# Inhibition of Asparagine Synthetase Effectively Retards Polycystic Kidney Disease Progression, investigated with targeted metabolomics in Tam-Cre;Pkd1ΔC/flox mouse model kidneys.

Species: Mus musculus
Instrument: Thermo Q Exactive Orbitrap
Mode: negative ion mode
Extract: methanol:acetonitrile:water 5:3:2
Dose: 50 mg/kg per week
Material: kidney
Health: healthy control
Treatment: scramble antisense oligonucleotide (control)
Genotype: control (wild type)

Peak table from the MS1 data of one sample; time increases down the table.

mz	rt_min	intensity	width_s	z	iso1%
125.900	3.80	7.5e4	6	-	-
133.014	3.80	7.3e4	4	-	-
501.665	3.80	6.9e4	1	-	-
301.907	3.80	6.8e4	1	-	-
292.899	3.80	6.7e4	1	-	-
98.972	3.81	4.7e5	2	-	-
354.852	3.81	3.3e5	2	1	24
213.150	3.81	1.4e5	1	-	-
178.945	3.81	1.3e5	2	-	-
311.169	3.81	7.5e4	2	-	-
199.897	3.81	2.4e5	2	-	-
88.988	3.81	1.8e5	5	-	-
592.326	3.81	1.4e5	1	-	-
204.904	3.81	8.5e4	2	-	-
295.130	3.81	7.5e4	4	-	-
158.993	3.81	6.8e4	2	-	-
573.103	3.81	6.2e4	2	-	-
155.002	3.82	6.2e5	4	-	-
160.893	3.82	2.4e5	11	-	-
630.341	3.82	1.6e5	1	1	35
197.901	3.82	1.6e5	2	-	-
172.958	3.82	1.5e5	19	-	-
191.020	3.82	1.5e5	6	-	-
164.896	3.82	1.5e5	27	-	-
352.856	3.82	9.6e4	2	-	-
575.104	3.82	8.3e4	3	1	31
143.108	3.82	7.7e4	9	-	-
157.123	3.82	3.3e5	2	1	10
156.895	3.82	2.2e5	22	-	-
159.894	3.82	2.2e5	30	-	-
274.879	3.82	2.0e5	4	-	-
482.349	3.82	1.5e5	3	1	33
161.894	3.82	1.4e5	29	-	-
242.873	3.82	9.2e4	18	-	-
236.870	3.82	8.0e4	18	-	-
162.893	3.83	3.9e5	9	-	-
240.871	3.83	2.4e5	17	-	-
279.233	3.83	2.0e5	3	1	25
316.890	3.83	1.7e5	18	1	28
237.871	3.83	1.7e5	17	-	-
234.872	3.83	1.5e5	18	-	-
158.893	3.83	1.4e5	26	-	-
606.342	3.83	6.9e4	1	-	-
468.333	3.83	6.9e4	2	-	-
238.870	3.83	1.8e5	16	-	-
171.139	3.83	2.8e5	2	-	-
681.356	3.83	8.9e4	2	-	-
126.965	3.84	6.0e5	14	-	-
552.331	3.84	2.1e5	2	1	26
239.871	3.84	1.1e5	18	-	-
328.232	3.84	9.9e4	5	-	-
538.315	3.84	8.6e4	2	1	33
588.331	3.84	5.0e5	2	1	29
632.357	3.84	8.5e4	1	1	53
66.928	3.84	7.5e4	2	-	-
695.371	3.84	7.5e4	2	-	-
271.228	3.84	7.4e4	3	-	-
564.331	3.85	6.5e5	2	1	29
634.373	3.85	6.3e5	1	1	37
580.326	3.85	4.1e5	2	1	31
604.326	3.85	2.6e5	2	1	36
378.241	3.85	1.7e5	2	1	20
339.003	3.85	1.2e5	7	-	-
636.261	3.85	1.1e5	2	1	40
660.261	3.85	9.1e4	2	1	32
269.212	3.85	8.2e4	6	-	-
580.364	3.85	2.0e5	1	1	38
185.155	3.85	8.2e4	2	-	-
196.895	3.85	7.8e4	15	-	-
176.895	3.85	7.7e4	8	-	-
155.002	3.86	5.4e5	2	-	-
648.388	3.87	3.5e5	1	1	38
192.911	3.87	2.6e5	8	-	-
114.936	3.87	8.1e4	12	-	-
341.197	3.87	6.4e4	32	-	-
96.970	3.87	2.4e5	7	-	-
94.981	3.88	5.6e5	5	-	-
196.904	3.88	6.8e4	5	-	-
272.883	3.88	5.5e5	8	-	-
199.170	3.88	1.0e5	4	-	-
118.927	3.89	2.2e5	6	-	-
155.002	3.89	5.1e5	3	1	3
348.001	3.90	7.6e4	14	-	-
620.393	3.91	8.4e4	2	1	45
217.854	3.91	7.3e5	14	-	-
94.981	3.91	5.7e5	3	-	-
594.341	3.91	2.0e5	2	1	27
674.404	3.91	1.8e5	2	1	41
218.852	3.91	1.7e5	14	1	14
273.883	3.91	1.1e5	6	-	-
293.837	3.91	6.2e4	12	1	33
118.927	3.92	2.1e5	2	-	-
214.859	3.92	3.4e5	14	-	-
372.808	3.92	2.0e5	11	-	-
337.797	3.93	2.1e5	18	-	-
272.820	3.93	7.3e4	15	-	-
141.017	3.94	3.4e5	6	-	-
155.002	3.94	4.6e5	2	-	-
340.796	3.94	3.3e5	18	-	-
338.795	3.94	2.3e5	18	-	-
373.808	3.94	6.8e4	11	-	-
78.919	3.95	4.2e5	4	-	-
338.761	3.95	6.7e4	13	-	-
276.820	3.95	6.2e4	11	1	32
256.846	3.96	3.7e5	15	-	-
336.796	3.96	1.5e5	17	-	-
192.911	3.96	1.5e5	2	-	-
292.837	3.97	3.9e5	13	-	-
96.970	3.97	2.3e5	2	-	-
234.820	3.97	9.4e4	8	-	-
161.100	3.97	1.2e5	14	-	-
155.002	3.98	4.4e5	2	1	2
257.846	3.98	9.1e4	14	-	-
74.025	3.98	2.0e5	12	-	-
339.796	3.99	1.4e5	18	-	-
162.893	3.99	2.6e5	3	-	-
118.927	3.99	1.7e5	4	-	-
342.798	4.00	1.2e5	18	-	-
334.797	4.00	1.8e5	18	-	-
78.919	4.01	4.2e5	1	-	-
316.779	4.01	7.1e5	11	1	35
136.892	4.01	3.7e5	2	-	-
83.025	4.01	3.2e5	7	-	-
74.025	4.01	1.9e5	1	-	-
314.785	4.01	1.1e5	10	1	23
394.756	4.01	1.0e5	9	-	-
160.893	4.02	2.0e5	4	-	-
78.919	4.02	4.3e5	5	-	-
162.893	4.03	2.7e5	4	-	-
151.040	4.03	1.4e5	18	-	-
109.041	4.03	1.0e5	4	-	-
74.025	4.03	1.9e5	1	-	-
96.970	4.03	1.8e5	4	-	-
141.017	4.05	3.2e5	1	-	-
83.025	4.05	5.6e5	3	-	-
74.025	4.05	1.8e5	1	-	-
151.040	4.05	1.4e5	12	-	-
136.892	4.06	2.7e5	5	-	-
160.893	4.07	1.7e5	2	-	-
98.025	4.07	1.1e5	12	-	-
121.030	4.08	7.9e4	12	-	-
134.895	4.09	7.5e5	2	-	-
155.002	4.10	3.4e5	2	-	-
97.041	4.10	1.2e5	9	-	-
162.893	4.11	2.5e5	5	-	-
74.025	4.11	1.8e5	3	-	-
192.911	4.11	1.7e5	30	-	-
94.981	4.12	4.0e5	4	-	-
155.002	4.13	3.1e5	5	-	-
120.032	4.13	1.4e5	7	-	-
83.025	4.14	7.4e5	5	-	-
74.025	4.14	2.0e5	2	-	-
97.041	4.14	1.2e5	2	-	-
204.971	4.14	1.8e5	9	-	-
181.009	4.14	1.2e5	8	-	-
246.981	4.14	9.9e4	12	-	-
162.960	4.14	8.6e4	8	-	-
352.945	4.14	6.5e4	8	-	-
134.895	4.15	4.1e5	1	-	-
100.986	4.15	1.0e5	8	-	-
228.932	4.15	6.8e4	6	-	-
127.001	4.15	6.0e5	9	1	4
286.974	4.15	7.7e4	9	-	-
99.006	4.16	3.2e5	9	-	-
310.935	4.16	8.1e4	7	-	-
176.984	4.16	7.7e4	9	-	-
270.942	4.16	1.0e5	8	-	-
94.981	4.19	3.7e5	6	-	-
115.051	4.19	2.2e5	19	-	-
106.041	4.19	3.9e5	13	-	-
162.893	4.19	2.2e5	4	-	-
98.025	4.19	1.6e5	8	-	-
78.919	4.21	4.3e5	8	-	-
115.051	4.21	1.9e5	2	-	-
126.965	4.22	5.3e5	7	-	-
68.014	4.22	1.9e5	6	-	-
98.025	4.22	1.6e5	1	-	-
121.030	4.22	7.4e4	1	-	-
162.893	4.23	2.0e5	4	-	-
97.041	4.23	1.7e5	7	-	-
86.025	4.26	1.3e5	12	-	-
120.032	4.28	1.2e5	2	-	-
155.002	4.28	2.6e5	2	-	-
121.030	4.28	7.1e4	1	-	-
134.895	4.28	2.9e5	1	-	-
78.919	4.29	4.0e5	1	-	-
120.032	4.29	1.3e5	1	-	-
132.923	4.29	1.3e5	9	-	-
113.036	4.29	9.4e4	12	-	-
124.052	4.29	8.3e4	13	-	-
155.002	4.30	2.6e5	3	-	-
68.014	4.30	2.6e5	5	-	-
162.893	4.30	2.0e5	5	-	-
151.040	4.30	1.5e5	4	-	-
86.025	4.30	1.2e5	2	-	-
115.051	4.30	2.3e5	4	-	-
134.895	4.31	2.9e5	2	-	-
120.032	4.31	1.5e5	2	1	6
106.041	4.32	3.7e5	1	-	-
109.041	4.32	2.4e5	45	-	-
